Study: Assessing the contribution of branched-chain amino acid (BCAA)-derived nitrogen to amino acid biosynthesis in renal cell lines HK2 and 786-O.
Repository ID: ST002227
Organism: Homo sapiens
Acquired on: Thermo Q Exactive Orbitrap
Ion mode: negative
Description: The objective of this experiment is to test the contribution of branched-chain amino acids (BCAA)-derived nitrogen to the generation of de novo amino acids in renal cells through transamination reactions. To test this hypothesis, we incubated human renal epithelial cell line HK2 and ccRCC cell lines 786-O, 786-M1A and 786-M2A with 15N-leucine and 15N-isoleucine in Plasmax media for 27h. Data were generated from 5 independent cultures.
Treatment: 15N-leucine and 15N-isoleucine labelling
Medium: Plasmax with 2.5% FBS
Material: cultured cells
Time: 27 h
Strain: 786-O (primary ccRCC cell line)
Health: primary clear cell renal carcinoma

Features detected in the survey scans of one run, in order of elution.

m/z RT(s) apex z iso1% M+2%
221.800 95 8.1e4 - - -
610.336 95 5.9e4 - - -
202.090 95 5.7e4 - - -
506.323 95 5.6e4 - - -
108.021 95 5.0e4 - - -
633.374 95 5.0e4 - - -
474.233 97 3.6e5 1 29 -
582.340 97 3.0e5 1 32 -
436.282 97 2.8e5 1 27 -
540.329 97 1.4e5 1 36 -
355.064 97 1.3e5 - - -
494.324 97 1.2e5 - - -
375.157 97 1.0e5 - - -
239.092 97 7.6e4 - - -
149.009 97 6.7e4 - - -
360.257 97 5.9e4 - - -
381.134 97 5.0e4 - - -
476.277 97 4.8e4 - - -
253.086 97 4.6e4 - - -
556.324 98 3.7e5 1 33 -
584.356 98 1.9e5 1 36 -
329.160 98 1.6e5 - - -
242.176 98 1.5e5 - - -
240.143 98 1.2e5 - - -
166.040 98 1.2e5 - - -
235.121 98 9.0e4 - - -
219.186 98 8.5e4 - - -
450.262 98 7.8e4 - - -
255.102 98 7.5e4 - - -
211.060 98 6.6e4 - - -
275.113 98 5.7e4 - - -
185.118 98 5.4e4 - - -
153.092 98 5.3e4 - - -
163.076 98 5.2e4 - - -
367.154 98 5.1e4 - - -
496.340 98 4.9e4 - - -
506.223 98 4.8e4 - - -
409.235 98 4.7e4 - - -
475.169 98 4.7e4 - - -
248.973 99 6.4e5 - - -
